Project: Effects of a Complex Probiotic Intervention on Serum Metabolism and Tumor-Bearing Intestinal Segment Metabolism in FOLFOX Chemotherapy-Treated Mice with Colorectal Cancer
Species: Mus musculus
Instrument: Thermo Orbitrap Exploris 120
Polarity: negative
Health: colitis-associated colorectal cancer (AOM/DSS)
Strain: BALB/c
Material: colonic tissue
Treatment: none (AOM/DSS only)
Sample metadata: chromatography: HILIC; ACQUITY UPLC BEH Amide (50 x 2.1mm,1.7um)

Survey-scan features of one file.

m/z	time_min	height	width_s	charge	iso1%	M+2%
276.023	3.17	1.2e5	3	-	-	-
575.833	3.17	1.1e5	9	1	33	32
432.871	3.18	2.6e5	10	-	-	-
215.103	3.18	2.4e5	4	-	-	-
174.040	3.18	2.2e5	4	-	-	-
490.913	3.18	2.0e5	16	-	-	-
592.932	3.18	1.9e5	16	1	29	56
211.001	3.18	1.4e5	3	-	-	-
477.856	3.18	1.4e5	8	-	-	-
162.939	3.19	1.1e6	13	-	-	-
376.905	3.19	5.6e5	10	1	8	24
334.894	3.19	4.7e5	10	1	7	19
474.882	3.19	3.8e5	11	1	13	31
494.955	3.19	3.8e5	18	1	26	-
292.060	3.19	2.6e5	7	-	-	-
392.936	3.19	2.0e5	19	-	-	-
514.816	3.19	1.2e5	9	-	-	-
228.027	3.21	1.0e6	5	1	6	-
227.066	3.21	4.5e5	8	1	13	-
242.043	3.21	4.4e5	4	-	-	-
396.979	3.21	3.6e5	12	1	22	29
318.863	3.21	2.3e5	10	-	-	-
416.840	3.21	1.5e5	9	-	-	-
321.082	3.21	1.4e5	6	-	-	-
468.922	3.21	1.1e5	12	-	-	-
196.001	3.22	8.3e5	6	1	5	-
236.918	3.22	3.0e5	10	-	-	-
163.024	3.22	2.1e5	7	-	-	-
306.033	3.22	1.9e5	3	-	-	-
515.101	3.22	1.6e5	4	-	-	-
161.056	3.22	1.6e5	3	-	-	-
220.886	3.22	1.5e5	10	-	-	-
303.059	3.22	1.5e5	3	-	-	-
292.166	3.22	1.5e5	4	-	-	-
294.959	3.22	1.3e5	10	-	-	-
214.011	3.23	1.7e5	6	-	-	-
145.061	3.24	1.5e6	4	1	6	-
136.964	3.24	1.2e6	3	-	-	-
185.092	3.24	1.0e6	3	1	8	-
329.918	3.24	5.2e5	3	-	-	-
231.941	3.24	4.4e5	3	-	-	-
313.944	3.24	2.6e5	4	-	-	-
246.013	3.24	2.3e5	4	-	-	-
215.967	3.24	2.2e5	4	-	-	-
243.038	3.24	1.9e5	4	-	-	-
135.980	3.24	1.8e5	3	-	-	-
202.083	3.24	1.8e5	3	-	-	-
379.879	3.24	1.7e5	8	-	-	-
314.027	3.24	1.5e5	5	-	-	-
86.024	3.24	1.3e5	4	-	-	-
369.910	3.24	1.3e5	3	-	-	-
130.014	3.24	1.3e5	4	-	-	-
385.884	3.24	1.2e5	3	-	-	-
128.035	3.25	9.5e5	4	-	-	-
199.035	3.25	8.6e5	4	-	-	-
278.928	3.25	6.1e5	10	1	6	-
219.977	3.25	1.5e5	6	-	-	-
174.992	3.25	1.2e5	11	-	-	-
294.028	3.25	1.1e5	4	-	-	-
576.958	3.25	1.1e5	8	1	32	-
230.039	3.27	2.5e5	4	-	-	-
478.982	3.27	2.3e5	7	1	20	25
458.908	3.27	1.6e5	7	-	-	-
281.903	3.27	1.1e5	6	-	-	-
331.054	3.28	7.1e5	3	-	-	-
108.012	3.28	5.1e5	3	-	-	-
306.039	3.28	3.9e5	3	-	-	-
360.931	3.28	3.8e5	6	-	-	-
415.230	3.28	3.4e5	3	-	-	-
381.005	3.28	2.3e5	6	1	18	17
269.017	3.28	1.7e5	8	-	-	-
290.087	3.28	1.5e5	2	-	-	-
235.953	3.28	1.2e5	4	-	-	-
363.905	3.28	1.1e5	4	-	-	-
254.014	3.29	1.0e6	5	-	-	-
216.098	3.29	9.1e5	3	-	-	-
262.954	3.29	8.4e5	3	-	-	-
344.957	3.29	6.4e5	3	-	-	-
360.988	3.29	5.1e5	3	-	-	-
260.049	3.29	4.3e5	3	-	-	-
130.050	3.29	3.9e5	3	-	-	-
442.934	3.29	3.4e5	2	-	-	-
236.004	3.29	3.0e5	6	-	-	-
458.965	3.29	2.2e5	2	-	-	-
278.985	3.29	2.2e5	3	-	-	-
220.944	3.29	2.0e5	2	-	-	-
255.109	3.29	2.0e5	5	-	-	-
463.009	3.29	1.9e5	3	-	-	-
320.996	3.29	1.8e5	8	-	-	-
194.905	3.29	1.8e5	4	-	-	-
400.923	3.29	1.7e5	2	-	-	-
257.075	3.29	1.5e5	3	-	-	-
330.040	3.29	1.2e5	5	-	-	-
209.045	3.29	1.1e5	53	-	-	-
508.963	3.30	6.9e5	2	-	-	-
590.965	3.30	6.8e5	2	-	-	-
426.960	3.30	5.9e5	3	-	-	-
672.968	3.30	4.5e5	2	-	-	-
442.991	3.30	4.4e5	3	-	-	-
402.998	3.30	3.6e5	3	-	-	-
548.955	3.30	3.5e5	2	-	-	-
485.001	3.30	3.1e5	2	-	-	-
161.056	3.30	2.8e5	4	-	-	-
524.993	3.30	2.7e5	3	-	-	-
532.925	3.30	1.7e5	3	-	-	-
252.045	3.31	2.3e5	3	-	-	-
170.043	3.32	1.2e6	5	-	-	-
334.048	3.32	2.9e5	4	-	-	-
416.051	3.32	2.8e5	3	-	-	-
657.449	3.32	1.9e5	5	-	-	-
604.017	3.32	1.8e5	4	-	-	-
522.015	3.32	1.5e5	3	-	-	-
553.009	3.32	1.4e5	9	-	-	-
494.993	3.32	1.2e5	11	-	-	-
798.482	3.32	1.2e5	4	-	-	-
246.108	3.33	1.7e6	3	-	-	-
316.049	3.33	1.4e6	3	-	-	-
480.054	3.33	1.3e6	4	1	14	-
283.112	3.33	8.9e5	3	-	-	-
75.008	3.33	8.4e5	3	-	-	-
482.034	3.33	7.9e5	4	-	-	-
155.020	3.33	6.7e5	3	-	-	-
299.027	3.33	6.0e5	3	-	-	-
365.115	3.33	5.1e5	3	-	-	-
158.009	3.33	4.1e5	3	-	-	-
191.019	3.33	3.6e5	4	-	-	-
411.989	3.33	3.3e5	14	-	-	-
154.946	3.33	3.2e5	3	-	-	-
593.474	3.33	3.2e5	5	-	-	-
274.039	3.33	3.1e5	3	-	-	-
580.505	3.33	2.8e5	4	-	-	-
687.458	3.33	2.1e5	5	-	-	-
422.012	3.33	2.1e5	4	-	-	-
587.998	3.33	1.9e5	3	-	-	-
563.465	3.33	1.9e5	5	-	-	-
171.027	3.33	1.8e5	7	-	-	-
605.455	3.33	1.6e5	7	-	-	-
313.043	3.33	1.4e5	5	-	-	-
116.972	3.33	1.3e5	15	-	-	-
539.503	3.33	1.2e5	3	-	-	-
634.978	3.33	1.2e5	3	-	-	-
693.962	3.33	1.2e5	3	-	-	-
734.439	3.33	1.1e5	9	-	-	-
617.436	3.33	1.0e5	4	-	-	-
398.051	3.34	1.4e6	4	1	11	-
646.039	3.34	1.3e6	4	1	16	-
540.075	3.34	1.3e6	3	1	17	-
180.990	3.34	1.2e6	6	-	-	-
564.036	3.34	1.0e6	4	1	18	-
234.046	3.34	9.7e5	3	-	-	-
728.042	3.34	8.6e5	4	1	18	-
127.001	3.34	8.1e5	6	-	-	-
562.057	3.34	7.7e5	3	-	-	-
231.026	3.34	7.4e5	5	-	-	-
622.078	3.34	7.3e5	3	-	-	-
152.044	3.34	7.1e5	4	-	-	-
254.006	3.34	5.6e5	6	-	-	-
622.496	3.34	5.1e5	4	-	-	-
215.039	3.34	4.8e5	3	-	-	-
281.107	3.34	4.6e5	5	-	-	-
668.021	3.34	4.5e5	4	-	-	-
172.957	3.34	4.5e5	3	-	-	-
284.016	3.34	4.4e5	8	-	-	-
810.045	3.34	4.3e5	4	-	-	-
160.024	3.34	4.3e5	2	-	-	-
752.003	3.34	4.2e5	3	-	-	-
670.000	3.34	4.2e5	4	-	-	-
447.118	3.34	4.1e5	3	-	-	-
592.485	3.34	4.1e5	5	2	42	-
122.022	3.34	4.0e5	9	-	-	-
241.011	3.34	3.9e5	3	-	-	-
586.018	3.34	3.7e5	4	-	-	-
285.048	3.34	3.7e5	3	-	-	-
633.487	3.34	3.7e5	3	-	-	-
551.484	3.34	3.6e5	5	-	-	-
400.031	3.34	3.6e5	4	-	-	-
581.494	3.34	3.5e5	4	-	-	-
232.093	3.34	3.5e5	3	-	-	-
834.006	3.34	3.5e5	3	-	-	-
704.081	3.34	3.4e5	3	-	-	-
663.497	3.34	3.3e5	4	2	50	-
675.478	3.34	3.3e5	5	2	51	-
750.024	3.34	3.3e5	4	-	-	-
529.121	3.34	3.3e5	3	-	-	-
504.015	3.34	2.9e5	5	-	-	-
704.498	3.34	2.9e5	4	-	-	-
757.481	3.34	2.5e5	3	-	-	-
551.102	3.34	2.4e5	3	-	-	-
645.467	3.34	2.4e5	5	-	-	-
715.036	3.34	2.3e5	11	-	-	-
644.060	3.34	2.2e5	3	-	-	-
916.008	3.34	2.2e5	3	-	-	-
621.507	3.34	2.2e5	4	-	-	-
646.457	3.34	2.2e5	5	-	-	-
628.009	3.34	2.1e5	3	-	-	-
730.019	3.34	2.1e5	4	-	-	-
769.461	3.34	1.9e5	4	-	-	-
892.048	3.34	1.9e5	3	-	-	-
116.035	3.34	1.8e5	4	-	-	-
860.992	3.34	1.7e5	12	-	-	-
235.995	3.34	1.6e5	5	-	-	-
624.057	3.34	1.6e5	3	-	-	-
337.235	3.34	1.5e5	5	-	-	-
832.026	3.34	1.5e5	3	-	-	-
304.043	3.34	1.5e5	5	-	-	-
998.011	3.34	1.4e5	3	-	-	-
775.965	3.34	1.4e5	3	-	-	-
622.997	3.34	1.4e5	4	-	-	-
715.490	3.34	1.3e5	3	-	-	-
717.472	3.34	1.3e5	3	-	-	-
812.024	3.34	1.3e5	3	-	-	-
522.463	3.34	1.2e5	3	-	-	-
82.004	3.34	1.2e5	7	-	-	-
691.983	3.34	1.2e5	5	-	-	-
669.015	3.34	1.1e5	3	-	-	-
155.032	3.34	1.1e5	5	-	-	-
739.451	3.34	1.1e5	3	-	-	-
373.009	3.34	1.0e5	3	-	-	-
361.234	3.34	1.0e5	4	-	-	-
633.033	3.36	1.1e6	11	1	20	-
738.997	3.36	1.0e6	12	-	-	-
586.972	3.36	7.5e5	12	-	-	-
591.022	3.36	7.0e5	13	1	16	-
821.000	3.36	4.9e5	11	-	-	-
203.028	3.36	4.4e5	4	-	-	-
778.990	3.36	3.7e5	13	1	24	-
634.476	3.36	3.6e5	5	-	-	-
709.976	3.36	3.4e5	10	-	-	-
668.975	3.36	3.3e5	11	2	49	-
659.949	3.36	3.2e5	9	-	-	-
553.985	3.36	3.1e5	11	-	-	-
926.964	3.36	3.1e5	11	-	-	-
716.479	3.36	2.7e5	5	2	52	-
728.460	3.36	2.5e5	5	-	-	-
199.000	3.36	2.3e5	5	-	-	-
903.002	3.36	2.2e5	11	-	-	-
628.474	3.36	2.1e5	11	-	-	-
510.482	3.36	1.9e5	5	-	-	-
700.954	3.36	1.9e5	11	-	-	-
688.974	3.36	1.8e5	10	-	-	-
686.469	3.36	1.8e5	5	-	-	-
512.984	3.36	1.8e5	12	-	-	-
745.500	3.36	1.5e5	4	-	-	-
363.250	3.36	1.5e5	7	-	-	-
885.960	3.36	1.3e5	10	-	-	-
770.453	3.36	1.3e5	3	-	-	-
699.440	3.36	1.3e5	5	-	-	-
385.234	3.36	1.2e5	5	-	-	-
740.441	3.36	1.2e5	5	-	-	-
786.501	3.36	1.2e5	3	-	-	-
1008.968	3.36	1.2e5	10	-	-	-
693.437	3.36	1.1e5	11	-	-	-
698.450	3.36	1.0e5	3	-	-	-
781.442	3.36	1.0e5	5	-	-	-
606.968	3.37	5.0e5	11	-	-	-
844.961	3.37	4.8e5	12	-	-	-
615.990	3.37	4.5e5	12	-	-	-
651.934	3.37	4.0e5	9	-	-	-
647.970	3.37	3.8e5	11	-	-	-
604.466	3.37	3.0e5	5	-	-	-
594.988	3.37	2.9e5	11	-	-	-
733.938	3.37	2.6e5	11	-	-	-
671.931	3.37	2.3e5	9	-	-	-
640.455	3.37	1.9e5	11	-	-	-
208.985	3.37	1.9e5	7	-	-	-
950.924	3.37	1.8e5	11	-	-	-
774.939	3.37	1.7e5	11	-	-	-
750.978	3.37	1.6e5	10	-	-	-
740.974	3.37	1.5e5	12	-	-	-
822.977	3.37	1.4e5	13	-	-	-
904.982	3.37	1.2e5	11	-	-	-
680.955	3.38	1.2e6	13	-	-	-
368.975	3.38	1.1e6	15	1	8	-
286.972	3.38	6.5e5	15	-	-	-
704.916	3.38	6.3e5	12	-	-	-
191.066	3.38	6.0e5	3	-	-	-
622.914	3.38	5.5e5	10	-	-	-
618.949	3.38	4.6e5	9	-	-	-
434.947	3.38	4.6e5	14	-	-	-
610.933	3.38	4.5e5	9	-	-	-
204.970	3.38	4.2e5	12	-	-	-
569.932	3.38	4.1e5	9	-	-	-
536.945	3.38	3.5e5	9	-	-	-
802.950	3.38	3.4e5	13	1	56	-
868.922	3.38	3.3e5	11	-	-	-
663.914	3.38	3.3e5	7	-	-	-
528.930	3.38	3.0e5	9	-	-	-
131.034	3.38	2.7e5	5	-	-	-
630.929	3.38	2.7e5	9	-	-	-
599.454	3.38	2.4e5	11	-	-	-
587.473	3.38	2.4e5	12	-	-	-
810.881	3.38	2.0e5	12	-	-	-
141.039	3.38	1.7e5	3	-	-	-
675.896	3.38	1.6e5	11	-	-	-
141.030	3.38	1.5e5	9	-	-	-
652.436	3.38	1.4e5	11	-	-	-
270.941	3.38	1.3e5	11	-	-	-
815.941	3.38	1.2e5	7	-	-	-
757.899	3.38	1.2e5	11	-	-	-
450.978	3.39	1.5e6	15	-	-	-
516.950	3.39	9.4e5	13	-	-	-
696.987	3.39	6.5e5	13	1	38	16
524.965	3.39	4.4e5	12	-	-	-
352.944	3.39	2.7e5	14	-	-	-
556.942	3.39	2.4e5	11	-	-	-
548.926	3.39	2.4e5	10	-	-	-
131.046	3.39	2.4e5	3	-	-	-
581.912	3.39	2.3e5	9	-	-	-
728.877	3.39	2.3e5	11	-	-	-
540.911	3.39	2.2e5	12	-	-	-
744.909	3.39	2.0e5	10	-	-	-
495.944	3.39	2.0e5	9	-	-	-
475.948	3.39	1.9e5	10	-	-	-
272.016	3.39	1.8e5	7	-	-	-
646.875	3.39	1.6e5	6	-	-	-
619.450	3.39	1.5e5	11	-	-	-
634.894	3.39	1.5e5	9	-	-	-
601.907	3.39	1.5e5	5	-	-	-
662.906	3.39	1.4e5	14	-	-	-
507.925	3.39	1.3e5	8	-	-	-
578.449	3.39	1.2e5	7	-	-	-
683.911	3.39	1.2e5	11	-	-	-
220.118	3.40	7.2e5	3	-	-	-
565.966	3.40	6.4e5	12	-	-	-
786.919	3.40	4.7e5	13	1	25	-
533.987	3.40	3.2e5	13	-	-	-
142.995	3.40	3.2e5	13	-	-	-
589.928	3.40	3.1e5	12	-	-	-
745.917	3.40	2.0e5	11	-	-	-
826.911	3.40	2.0e5	12	-	-	-
146.082	3.40	1.9e5	3	-	-	-
566.468	3.40	1.8e5	12	-	-	-
746.909	3.40	1.3e5	6	-	-	-
575.492	3.40	1.3e5	10	-	-	-
347.032	3.40	1.2e5	3	-	-	-
614.984	3.41	1.2e6	13	-	-	-
129.019	3.41	1.1e6	4	-	-	-
762.958	3.41	7.4e5	13	1	23	-
545.970	3.41	7.1e5	12	-	-	-
557.951	3.41	6.0e5	12	2	38	-
639.953	3.41	5.9e5	11	-	-	-
316.042	3.41	5.0e5	6	-	-	-
504.969	3.41	5.0e5	12	-	-	-
721.955	3.41	3.9e5	11	-	-	-
85.029	3.41	3.6e5	4	-	-	-
657.997	3.41	3.5e5	13	-	-	-
483.964	3.41	2.4e5	11	-	-	-
681.958	3.41	2.1e5	12	-	-	-
681.457	3.41	1.5e5	11	-	-	-
642.909	3.41	1.4e5	7	-	-	-
576.997	3.41	1.3e5	13	-	-	-
753.936	3.41	1.3e5	9	-	-	-
682.443	3.41	1.1e5	9	-	-	-
253.022	3.41	1.1e5	5	-	-	-
816.932	3.41	1.1e5	4	-	-	-
598.952	3.42	1.4e6	13	1	13	-
121.029	3.42	9.7e5	3	-	-	-
638.945	3.42	5.8e5	13	-	-	-
577.945	3.42	4.3e5	9	-	-	-
692.936	3.42	3.5e5	11	-	-	-
658.972	3.42	2.7e5	13	-	-	-
884.953	3.42	2.6e5	11	-	-	-
259.129	3.42	2.0e5	4	-	-	-
606.939	3.42	1.8e5	9	-	-	-
451.981	3.42	1.7e5	14	-	-	-
712.931	3.42	1.6e5	9	-	-	-
525.467	3.42	1.3e5	12	-	-	-
463.967	3.42	1.3e5	12	-	-	-
626.936	3.42	1.2e5	9	-	-	-
532.981	3.43	1.5e6	15	-	-	-
627.973	3.43	6.0e5	11	1	11	-
720.948	3.43	3.9e5	13	-	-	-
202.083	3.43	3.3e5	4	-	-	-
249.996	3.43	2.5e5	3	-	-	-
546.472	3.43	2.1e5	12	-	-	-
607.470	3.43	1.7e5	11	-	-	-
100.985	3.43	1.7e5	15	-	-	-
892.884	3.43	1.6e5	10	-	-	-
145.970	3.43	1.5e5	10	-	-	-
611.435	3.43	1.4e5	9	-	-	-
616.494	3.43	1.4e5	10	-	-	-
585.934	3.43	1.3e5	9	-	-	-
705.914	3.43	1.3e5	8	-	-	-
648.472	3.43	1.2e5	11	-	-	-
734.930	3.43	1.1e5	8	-	-	-
908.913	3.44	1.3e5	13	-	-	-
517.451	3.44	1.3e5	11	2	88	-
570.433	3.44	1.2e5	9	-	-	-
600.439	3.44	1.1e5	5	-	-	-
101.980	3.45	4.5e5	16	-	-	-
156.027	3.45	1.9e5	3	-	-	-
225.098	3.45	1.3e5	3	-	-	-
241.093	3.45	1.3e5	5	-	-	-
576.971	3.45	1.1e5	12	-	-	-
764.935	3.45	1.1e5	8	-	-	-
653.422	3.45	1.0e5	7	-	-	-
74.024	3.47	1.3e6	8	-	-	-
305.044	3.47	4.8e5	10	1	12	-
232.093	3.47	3.4e5	5	-	-	-
341.107	3.47	2.9e5	3	-	-	-
